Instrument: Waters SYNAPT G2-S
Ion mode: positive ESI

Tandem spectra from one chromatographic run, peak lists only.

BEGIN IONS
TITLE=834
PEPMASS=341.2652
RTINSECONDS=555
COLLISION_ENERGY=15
147.027 148
156.140 78
163.074 82
164.936 74
196.026 82
213.133 124
245.984 82
255.848 66
265.741 171
287.812 58
304.231 66
307.263 66
320.914 101
341.266 999
END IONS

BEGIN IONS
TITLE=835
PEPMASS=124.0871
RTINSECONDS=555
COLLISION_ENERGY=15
124.087 999
END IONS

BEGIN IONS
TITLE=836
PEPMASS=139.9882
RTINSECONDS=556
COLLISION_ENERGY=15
121.039 999
END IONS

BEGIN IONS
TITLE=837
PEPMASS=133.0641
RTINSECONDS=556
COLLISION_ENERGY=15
110.015 666
118.045 583
131.063 999
END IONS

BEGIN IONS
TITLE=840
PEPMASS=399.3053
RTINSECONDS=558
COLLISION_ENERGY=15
130.139 64
147.144 89
192.041 57
206.236 151
253.854 68
274.806 98
300.327 62
315.364 43
322.362 50
351.088 50
352.370 48
374.336 52
379.440 57
399.307 999
END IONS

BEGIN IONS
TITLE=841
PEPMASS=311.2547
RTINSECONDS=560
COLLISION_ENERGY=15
311.256 999
END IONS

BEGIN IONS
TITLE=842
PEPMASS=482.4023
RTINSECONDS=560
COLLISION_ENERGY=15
140.956 214
184.890 999
186.064 271
191.143 214
199.007 285
256.236 228
332.090 285
372.174 385
443.197 314
465.387 243
END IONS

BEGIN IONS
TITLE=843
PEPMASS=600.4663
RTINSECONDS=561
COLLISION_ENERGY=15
134.946 558
191.029 488
193.151 906
215.017 534
278.818 697
338.279 488
341.260 465
341.867 441
349.142 441
354.403 767
465.957 558
469.733 558
509.719 999
558.908 813
END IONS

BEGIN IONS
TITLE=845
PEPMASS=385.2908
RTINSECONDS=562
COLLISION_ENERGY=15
123.045 168
125.894 172
148.969 154
153.044 175
280.283 208
280.351 168
280.788 179
282.281 168
291.208 150
329.756 204
331.942 233
335.377 150
341.800 193
385.291 999
END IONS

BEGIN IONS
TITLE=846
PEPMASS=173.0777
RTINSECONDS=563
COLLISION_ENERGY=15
106.063 428
130.061 999
132.055 457
132.067 685
143.056 856
158.100 714
162.062 685
162.089 942
170.110 485
END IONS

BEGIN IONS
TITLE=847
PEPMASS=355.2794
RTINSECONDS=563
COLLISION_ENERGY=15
144.115 394
160.126 683
193.010 473
198.914 683
200.926 394
246.817 999
305.032 605
305.078 762
305.348 394
315.024 631
355.278 385
END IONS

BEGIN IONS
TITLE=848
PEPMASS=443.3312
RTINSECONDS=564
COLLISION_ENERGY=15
122.926 101
239.105 78
271.886 59
305.147 94
311.158 62
321.133 52
323.779 88
324.776 55
342.134 62
345.298 65
351.094 55
368.852 65
433.255 75
443.331 999
END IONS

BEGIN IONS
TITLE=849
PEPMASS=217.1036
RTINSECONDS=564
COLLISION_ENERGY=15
104.052 345
133.078 327
143.070 381
158.083 563
202.123 999
206.976 363
END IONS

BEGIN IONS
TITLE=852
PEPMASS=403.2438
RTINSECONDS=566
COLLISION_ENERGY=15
138.982 97
185.227 123
200.862 105
234.949 136
240.117 119
278.944 294
283.268 237
295.841 119
318.082 110
351.231 101
361.262 97
375.127 101
395.885 140
403.245 999
END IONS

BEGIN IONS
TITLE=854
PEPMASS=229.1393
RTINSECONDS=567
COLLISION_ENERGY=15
145.102 500
172.113 368
185.081 421
186.100 868
187.132 394
188.123 710
189.149 999
192.138 389
END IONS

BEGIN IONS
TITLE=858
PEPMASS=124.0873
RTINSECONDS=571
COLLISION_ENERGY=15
102.166 899
106.068 243
109.223 383
124.087 999
END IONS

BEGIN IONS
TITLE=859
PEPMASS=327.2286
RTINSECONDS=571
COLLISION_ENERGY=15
128.064 431
162.998 545
200.865 341
200.952 318
211.058 477
225.135 999
257.055 318
282.246 363
304.920 500
305.364 568
END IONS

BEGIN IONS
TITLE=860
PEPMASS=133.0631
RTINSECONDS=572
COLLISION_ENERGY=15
125.738 921
133.060 999
END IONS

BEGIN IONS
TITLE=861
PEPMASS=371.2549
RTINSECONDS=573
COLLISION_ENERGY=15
135.116 999
161.018 427
236.124 486
241.772 675
260.136 567
267.999 567
298.174 513
328.229 648
333.239 621
END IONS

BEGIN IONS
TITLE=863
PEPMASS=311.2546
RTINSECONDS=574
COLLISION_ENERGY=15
109.077 734
125.912 781
135.009 906
176.111 750
182.076 734
192.097 999
214.853 625
227.046 812
242.825 672
246.231 625
283.715 672
299.002 781
309.119 719
311.255 850
END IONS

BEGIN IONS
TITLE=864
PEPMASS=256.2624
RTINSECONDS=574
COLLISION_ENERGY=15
107.049 49
114.091 39
116.108 167
157.060 39
175.122 46
188.034 97
200.107 75
201.149 39
210.983 46
212.779 47
212.799 39
228.093 43
242.207 49
256.263 999
END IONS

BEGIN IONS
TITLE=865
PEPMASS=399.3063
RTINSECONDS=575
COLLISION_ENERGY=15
124.083 195
147.081 174
164.135 153
185.093 153
207.993 236
211.939 160
235.194 153
245.223 174
283.254 202
284.267 264
327.225 306
355.170 174
399.302 604
399.310 999
END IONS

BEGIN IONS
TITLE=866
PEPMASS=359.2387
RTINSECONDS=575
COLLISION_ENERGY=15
104.046 53
145.981 61
149.133 91
157.099 57
173.133 61
222.105 77
240.025 84
244.169 105
251.204 67
268.296 71
268.789 64
280.353 67
332.141 67
359.238 999
END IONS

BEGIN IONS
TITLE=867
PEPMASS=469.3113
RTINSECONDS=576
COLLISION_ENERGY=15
158.039 512
184.885 682
211.074 560
238.950 463
245.073 536
248.917 779
264.113 609
279.165 999
345.204 536
352.304 999
381.290 536
404.085 560
443.357 487
459.212 414
END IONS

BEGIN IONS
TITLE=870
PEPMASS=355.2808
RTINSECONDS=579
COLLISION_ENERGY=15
101.061 56
119.050 56
153.888 71
163.030 75
193.963 60
250.156 101
276.285 52
283.270 112
295.225 116
313.191 60
340.357 209
355.282 999
END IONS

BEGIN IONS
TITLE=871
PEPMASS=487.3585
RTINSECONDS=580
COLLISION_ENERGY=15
155.961 450
160.899 386
188.931 659
218.835 386
224.030 431
247.205 590
249.011 636
263.027 431
285.925 386
412.280 340
431.321 431
471.308 568
487.359 999
END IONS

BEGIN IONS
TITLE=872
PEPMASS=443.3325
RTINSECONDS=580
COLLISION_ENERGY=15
106.951 190
107.966 285
144.927 369
147.066 274
174.934 347
184.887 264
186.896 211
229.081 285
242.846 200
277.087 380
325.268 380
396.703 222
419.675 296
443.330 999
END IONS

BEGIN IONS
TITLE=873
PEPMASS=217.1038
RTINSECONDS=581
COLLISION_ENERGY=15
107.071 379
108.064 947
121.089 999
177.114 379
215.151 413
217.102 655
END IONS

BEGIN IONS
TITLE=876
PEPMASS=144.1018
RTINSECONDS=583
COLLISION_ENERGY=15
103.957 212
115.054 124
144.104 999
END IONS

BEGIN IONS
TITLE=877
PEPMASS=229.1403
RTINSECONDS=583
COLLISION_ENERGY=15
117.067 283
134.068 298
144.082 239
148.088 954
163.971 328
172.084 328
173.106 373
174.123 328
189.112 447
212.181 283
215.116 239
215.153 313
216.243 283
229.142 999
END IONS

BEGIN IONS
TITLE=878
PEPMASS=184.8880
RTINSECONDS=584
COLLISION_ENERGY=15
102.953 571
124.111 892
149.026 535
156.083 535
167.072 714
172.112 999
END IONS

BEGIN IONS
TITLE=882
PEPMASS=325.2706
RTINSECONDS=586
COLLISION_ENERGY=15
101.882 106
137.979 107
163.007 117
174.861 172
177.083 119
185.093 119
211.133 196
211.939 237
227.217 95
238.872 172
252.944 107
285.182 166
290.327 207
325.270 999
END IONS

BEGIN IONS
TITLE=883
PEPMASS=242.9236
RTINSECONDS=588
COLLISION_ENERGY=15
107.062 675
115.057 864
123.092 999
150.106 945
163.001 405
190.110 432
202.118 756
210.126 648
227.074 648
END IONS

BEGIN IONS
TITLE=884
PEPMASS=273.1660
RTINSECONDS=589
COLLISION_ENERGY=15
135.093 500
158.097 347
176.143 456
180.079 326
219.195 999
233.173 326
258.042 326
273.163 776
END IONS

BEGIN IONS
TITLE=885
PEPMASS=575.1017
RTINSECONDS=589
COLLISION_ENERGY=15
139.075 519
174.019 594
184.886 999
200.859 594
220.104 519
226.951 649
257.085 427
299.254 427
306.167 686
313.878 631
339.156 427
381.934 482
439.898 538
475.188 519
END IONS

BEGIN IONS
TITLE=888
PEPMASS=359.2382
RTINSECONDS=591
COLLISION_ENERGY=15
175.128 99
184.893 58
186.897 76
189.988 140
200.859 58
241.120 61
251.050 116
264.863 79
268.298 55
300.173 70
328.765 58
330.850 58
341.353 70
359.240 999
END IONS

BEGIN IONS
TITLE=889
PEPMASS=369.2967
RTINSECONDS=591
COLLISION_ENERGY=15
100.914 135
109.100 198
125.070 139
132.988 248
171.114 120
202.118 142
210.020 113
266.998 198
308.143 163
328.192 205
332.179 113
354.205 198
357.708 227
369.292 999
END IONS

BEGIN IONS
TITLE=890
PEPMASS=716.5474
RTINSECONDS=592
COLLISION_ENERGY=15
184.890 666
186.894 999
238.929 444
363.762 759
446.881 462
465.323 592
470.772 500
510.328 518
517.381 444
525.641 814
540.471 592
587.812 592
631.742 906
712.256 555
END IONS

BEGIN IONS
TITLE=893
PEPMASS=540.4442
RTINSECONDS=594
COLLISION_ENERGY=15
119.157 639
130.973 693
143.026 626
182.839 746
200.864 999
205.992 706
211.970 639
247.938 693
278.279 853
339.798 799
390.849 666
464.859 719
484.075 826
493.877 719
END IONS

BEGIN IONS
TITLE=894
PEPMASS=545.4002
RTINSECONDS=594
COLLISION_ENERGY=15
106.953 24
205.120 34
216.832 26
224.988 29
243.056 24
308.108 27
342.099 26
343.125 54
412.735 60
437.360 33
465.769 40
477.873 44
528.239 39
545.401 999
END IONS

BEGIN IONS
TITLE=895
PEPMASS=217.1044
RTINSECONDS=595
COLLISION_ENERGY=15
123.078 530
143.073 344
145.082 396
145.924 844
158.072 482
160.083 534
174.125 672
176.044 740
176.139 258
190.095 307
198.100 340
205.105 258
211.133 276
217.105 999
END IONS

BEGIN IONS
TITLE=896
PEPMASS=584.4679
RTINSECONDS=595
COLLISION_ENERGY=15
145.023 397
160.904 305
184.888 999
200.863 243
224.226 282
280.085 205
322.918 269
339.253 256
347.783 359
351.060 307
405.740 333
446.252 346
538.058 589
568.095 256
END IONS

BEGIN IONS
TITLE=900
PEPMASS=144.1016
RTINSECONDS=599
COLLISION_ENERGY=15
102.115 782
142.064 999
144.100 869
END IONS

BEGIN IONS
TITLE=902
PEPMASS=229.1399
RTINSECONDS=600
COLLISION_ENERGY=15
119.063 312
125.100 354
132.080 416
143.975 520
144.080 494
158.105 458
170.094 479
173.103 375
174.131 311
194.094 395
202.083 416
212.167 999
214.132 333
215.126 916
END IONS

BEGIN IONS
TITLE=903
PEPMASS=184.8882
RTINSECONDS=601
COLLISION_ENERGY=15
100.955 468
102.954 749
131.073 718
143.059 999
145.089 999
END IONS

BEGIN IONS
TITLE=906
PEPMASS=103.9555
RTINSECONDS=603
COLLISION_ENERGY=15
101.208 999
END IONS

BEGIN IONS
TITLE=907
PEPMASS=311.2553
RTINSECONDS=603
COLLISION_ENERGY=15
148.088 571
157.086 690
180.086 523
184.889 523
185.888 523
200.861 404
203.071 476
208.977 357
213.079 428
224.146 619
240.109 404
253.109 856
293.076 428
311.252 999
END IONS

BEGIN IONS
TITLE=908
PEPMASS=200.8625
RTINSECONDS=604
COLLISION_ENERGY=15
131.076 389
159.069 971
159.091 888
161.082 416
161.109 721
170.095 472
175.096 638
185.118 999
187.106 527
END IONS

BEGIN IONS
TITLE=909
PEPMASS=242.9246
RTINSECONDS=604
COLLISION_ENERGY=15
105.071 326
109.077 934
114.094 999
128.059 326
133.092 869
146.096 348
158.094 521
164.117 739
165.112 630
183.090 304
185.079 803
200.144 695
203.130 564
END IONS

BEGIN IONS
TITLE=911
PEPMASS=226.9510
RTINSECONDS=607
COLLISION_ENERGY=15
101.111 431
104.049 431
110.083 431
117.056 588
123.114 372
134.096 607
142.085 823
153.044 431
157.088 333
160.098 313
171.106 411
188.091 607
209.879 470
210.073 999
END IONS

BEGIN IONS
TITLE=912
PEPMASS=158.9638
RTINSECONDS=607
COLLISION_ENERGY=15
100.076 435
109.010 555
116.059 416
117.058 527
118.065 638
132.080 444
143.075 466
147.100 999
END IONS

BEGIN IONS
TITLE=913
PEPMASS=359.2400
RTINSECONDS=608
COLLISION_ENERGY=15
119.048 113
123.115 96
142.076 63
184.886 85
184.891 49
213.138 113
255.124 79
268.301 71
271.102 130
275.015 67
359.238 999
END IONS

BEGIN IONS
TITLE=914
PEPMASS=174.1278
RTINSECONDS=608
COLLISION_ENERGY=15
106.064 651
117.045 372
117.056 953
128.062 581
132.054 999
134.072 481
144.077 558
145.085 420
145.090 562
146.095 372
147.077 325
172.113 417
END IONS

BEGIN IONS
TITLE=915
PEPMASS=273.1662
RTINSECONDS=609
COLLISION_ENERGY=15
104.073 185
115.055 166
132.043 201
141.086 126
144.086 193
171.096 378
173.121 134
176.114 143
180.082 235
192.150 243
215.081 302
215.137 235
261.126 210
273.168 999
END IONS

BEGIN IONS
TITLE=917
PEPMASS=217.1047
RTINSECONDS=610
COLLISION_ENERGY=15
117.125 629
118.067 795
124.962 721
149.081 592
150.982 684
161.080 740
162.795 573
163.060 610
164.193 943
174.070 629
176.104 592
200.131 759
209.810 999
213.102 592
END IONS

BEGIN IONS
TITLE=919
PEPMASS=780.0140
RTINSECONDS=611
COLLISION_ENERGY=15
119.089 500
199.097 742
319.326 448
578.687 563
584.888 756
599.934 474
620.852 512
634.387 525
669.386 577
738.981 525
746.959 512
761.133 679
772.510 615
780.010 999
END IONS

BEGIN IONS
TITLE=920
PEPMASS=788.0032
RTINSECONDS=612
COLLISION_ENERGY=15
311.677 406
416.293 624
436.690 421
455.357 734
497.374 687
548.079 515
574.865 593
582.316 531
616.982 515
628.124 827
696.490 999
717.574 453
733.409 453
747.463 843
END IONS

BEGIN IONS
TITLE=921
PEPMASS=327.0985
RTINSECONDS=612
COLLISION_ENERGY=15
152.059 975
174.183 999
200.141 560
285.149 512
286.064 390
287.023 414
END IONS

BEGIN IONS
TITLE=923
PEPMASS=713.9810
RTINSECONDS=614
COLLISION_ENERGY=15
143.887 504
159.171 478
222.096 470
288.995 478
367.919 495
407.424 521
471.329 504
515.739 504
574.961 512
592.888 495
614.426 478
647.026 589
666.333 675
713.980 999
END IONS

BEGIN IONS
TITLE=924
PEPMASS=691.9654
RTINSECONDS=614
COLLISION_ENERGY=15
216.840 344
228.958 244
359.097 231
377.214 287
471.321 250
507.272 250
576.608 294
578.281 281
613.779 294
659.409 438
672.930 244
676.967 375
691.959 999
691.975 239
END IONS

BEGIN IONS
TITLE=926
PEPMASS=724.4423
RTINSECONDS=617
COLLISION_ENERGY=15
216.925 484
226.952 530
240.122 696
439.289 484
446.978 515
450.720 469
550.137 545
588.637 515
593.276 515
636.399 515
650.915 999
682.929 469
685.443 448
715.928 500
END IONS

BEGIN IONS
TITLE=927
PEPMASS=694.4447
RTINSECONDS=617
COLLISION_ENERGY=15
106.948 999
122.926 506
227.202 381
239.027 418
311.251 454
337.127 490
446.712 400
490.000 636
493.664 381
549.112 436
606.391 418
628.410 418
647.365 381
672.783 527
END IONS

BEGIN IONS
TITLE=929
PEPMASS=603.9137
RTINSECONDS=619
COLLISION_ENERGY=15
103.877 731
121.130 716
131.115 850
143.883 716
279.775 999
333.796 745
336.034 925
377.207 877
406.892 731
430.355 775
496.403 925
501.070 731
554.898 909
570.655 880
END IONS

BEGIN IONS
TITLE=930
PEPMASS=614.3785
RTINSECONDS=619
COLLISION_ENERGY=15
125.934 112
209.066 86
226.951 141
245.723 110
281.305 86
330.820 102
343.126 86
373.194 175
376.387 117
407.731 117
418.166 115
513.845 136
584.371 107
614.379 999
END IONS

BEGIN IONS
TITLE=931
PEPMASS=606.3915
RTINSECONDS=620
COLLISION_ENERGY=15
158.964 337
184.892 257
200.864 541
281.047 337
336.838 563
355.069 443
359.708 248
426.397 408
446.726 284
519.058 585
549.814 231
559.323 417
606.384 536
606.398 999
END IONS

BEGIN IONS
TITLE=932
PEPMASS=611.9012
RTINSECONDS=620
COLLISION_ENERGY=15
112.895 315
135.005 305
148.068 463
182.056 536
184.887 547
216.833 358
255.231 379
283.047 526
460.684 284
470.915 305
531.299 305
572.515 305
584.371 999
596.294 305
END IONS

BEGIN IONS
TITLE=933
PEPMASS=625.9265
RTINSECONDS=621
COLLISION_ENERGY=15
130.962 607
172.959 685
217.085 627
217.839 862
247.914 999
258.888 392
264.919 392
281.054 627
284.262 411
284.813 725
297.277 411
405.972 529
446.817 450
514.923 411
END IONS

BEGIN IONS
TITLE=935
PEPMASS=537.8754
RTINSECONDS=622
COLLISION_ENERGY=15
122.080 458
200.862 999
204.934 495
289.778 495
306.919 504
327.238 532
333.190 513
342.376 614
343.849 568
362.983 495
445.985 495
504.729 477
518.869 504
525.065 706
END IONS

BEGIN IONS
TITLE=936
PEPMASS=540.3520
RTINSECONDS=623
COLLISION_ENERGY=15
133.098 55
200.857 112
258.015 65
284.269 75
290.093 72
300.871 70
348.707 62
396.869 69
399.407 62
443.886 62
517.034 74
523.646 65
528.285 77
540.354 999
END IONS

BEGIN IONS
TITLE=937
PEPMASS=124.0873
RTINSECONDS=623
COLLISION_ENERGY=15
115.151 730
124.087 999
END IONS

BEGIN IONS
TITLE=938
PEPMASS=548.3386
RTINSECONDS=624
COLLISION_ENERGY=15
177.113 840
218.924 630
225.882 735
296.335 709
298.348 731
298.355 999
298.816 682
299.180 709
340.162 682
343.127 604
372.268 761
418.383 919
468.034 709
542.351 630
END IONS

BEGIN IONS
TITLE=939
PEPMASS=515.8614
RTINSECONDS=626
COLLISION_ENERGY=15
107.967 794
121.024 454
158.967 473
200.864 265
228.976 397
252.867 359
268.847 999
311.127 378
421.910 302
438.318 284
END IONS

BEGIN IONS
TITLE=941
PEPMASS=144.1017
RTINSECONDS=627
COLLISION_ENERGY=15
103.089 457
103.953 660
106.927 390
110.899 542
119.125 542
120.947 474
121.916 491
127.053 525
127.856 440
131.064 880
133.918 660
137.137 440
140.015 440
144.100 999
END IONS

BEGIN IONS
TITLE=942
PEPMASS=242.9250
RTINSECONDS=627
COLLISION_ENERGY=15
105.072 549
105.129 575
107.048 624
124.089 899
146.074 749
148.083 517
148.088 957
160.108 450
172.098 575
173.069 475
187.060 999
211.057 674
216.134 774
225.141 450
END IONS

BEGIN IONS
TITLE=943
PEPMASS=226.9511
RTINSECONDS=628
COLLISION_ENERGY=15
116.104 384
128.065 743
134.100 410
148.086 563
167.072 487
170.095 999
172.102 589
173.071 589
END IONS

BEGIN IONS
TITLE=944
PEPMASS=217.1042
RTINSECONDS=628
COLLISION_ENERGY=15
146.074 289
148.084 110
156.816 103
160.020 137
173.106 135
176.063 234
203.085 227
204.081 130
217.104 999
END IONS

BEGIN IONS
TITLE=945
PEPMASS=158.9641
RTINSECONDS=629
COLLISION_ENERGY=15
120.080 676
121.043 676
121.078 999
130.048 702
143.070 877
153.141 470
END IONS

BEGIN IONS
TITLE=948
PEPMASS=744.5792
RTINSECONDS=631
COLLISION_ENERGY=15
133.083 590
179.131 770
195.063 524
213.970 901
364.786 508
402.887 524
527.918 770
538.737 672
550.751 720
561.095 540
572.944 606
646.992 573
721.324 999
744.586 737
END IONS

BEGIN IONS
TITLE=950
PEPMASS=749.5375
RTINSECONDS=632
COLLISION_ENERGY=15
122.923 281
158.964 293
227.203 227
358.749 281
362.926 329
380.893 180
441.302 185
590.645 180
600.774 156
607.317 245
624.363 174
634.369 162
731.741 168
749.536 999
END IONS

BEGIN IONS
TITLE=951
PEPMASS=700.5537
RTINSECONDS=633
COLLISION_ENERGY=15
150.977 272
226.950 999
242.926 242
244.890 252
278.882 272
283.252 414
311.257 394
431.152 313
434.716 464
527.316 303
622.600 303
672.095 444
692.073 252
700.543 303
END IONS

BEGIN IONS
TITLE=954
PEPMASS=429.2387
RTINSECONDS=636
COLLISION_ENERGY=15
149.061 345
158.963 999
184.889 345
216.127 363
226.952 417
256.132 527
273.186 400
286.994 345
298.861 418
311.745 563
326.962 345
330.117 418
373.086 400
429.239 327
END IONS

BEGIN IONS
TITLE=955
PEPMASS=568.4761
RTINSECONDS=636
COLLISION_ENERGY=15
184.889 387
185.885 449
213.110 693
227.201 530
250.955 612
312.317 591
387.242 632
393.307 449
437.384 999
485.756 449
504.237 754
522.005 489
528.795 469
553.399 449
END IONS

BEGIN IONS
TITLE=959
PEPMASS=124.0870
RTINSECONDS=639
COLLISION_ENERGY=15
103.945 391
104.989 353
105.905 172
105.913 143
106.036 372
107.068 162
108.945 153
111.956 181
113.030 487
116.855 248
117.871 210
120.105 229
122.142 228
124.089 999
END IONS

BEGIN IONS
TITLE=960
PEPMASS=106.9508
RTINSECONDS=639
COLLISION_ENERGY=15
106.578 999
END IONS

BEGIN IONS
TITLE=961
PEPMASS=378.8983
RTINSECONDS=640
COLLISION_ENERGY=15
146.837 657
158.137 428
184.885 485
184.894 514
190.075 542
198.868 999
215.030 571
228.027 514
231.183 685
245.071 542
263.187 514
312.786 657
335.958 485
339.963 485
END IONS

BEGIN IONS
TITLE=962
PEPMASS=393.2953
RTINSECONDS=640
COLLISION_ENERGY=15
136.926 449
149.026 347
156.989 469
185.107 449
185.888 428
189.955 285
198.866 405
238.884 367
258.111 408
277.116 326
282.279 408
302.180 571
311.128 367
393.295 999
END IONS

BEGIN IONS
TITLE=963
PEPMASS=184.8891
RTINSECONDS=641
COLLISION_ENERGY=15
132.083 860
168.078 999
173.084 527
END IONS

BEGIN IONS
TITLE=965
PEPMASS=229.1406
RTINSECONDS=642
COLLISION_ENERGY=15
117.051 638
125.102 802
128.149 540
132.080 737
134.072 506
149.081 982
160.093 491
161.196 655
171.034 507
171.877 540
173.876 638
174.130 950
189.113 999
192.862 868
END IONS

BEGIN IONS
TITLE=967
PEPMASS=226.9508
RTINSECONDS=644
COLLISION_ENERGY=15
119.074 756
121.075 999
134.094 621
136.104 482
143.036 756
146.080 972
154.083 594
160.098 837
170.072 594
174.128 783
177.099 540
183.086 535
190.101 648
212.760 513
END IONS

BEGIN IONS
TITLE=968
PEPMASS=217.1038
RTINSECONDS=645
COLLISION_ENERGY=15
108.054 219
116.059 233
132.080 287
147.079 274
171.082 370
205.080 712
217.106 999
END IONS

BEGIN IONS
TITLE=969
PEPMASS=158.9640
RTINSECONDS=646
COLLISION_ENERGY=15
103.057 717
108.070 583
121.077 999
122.103 832
144.070 944
144.081 690
END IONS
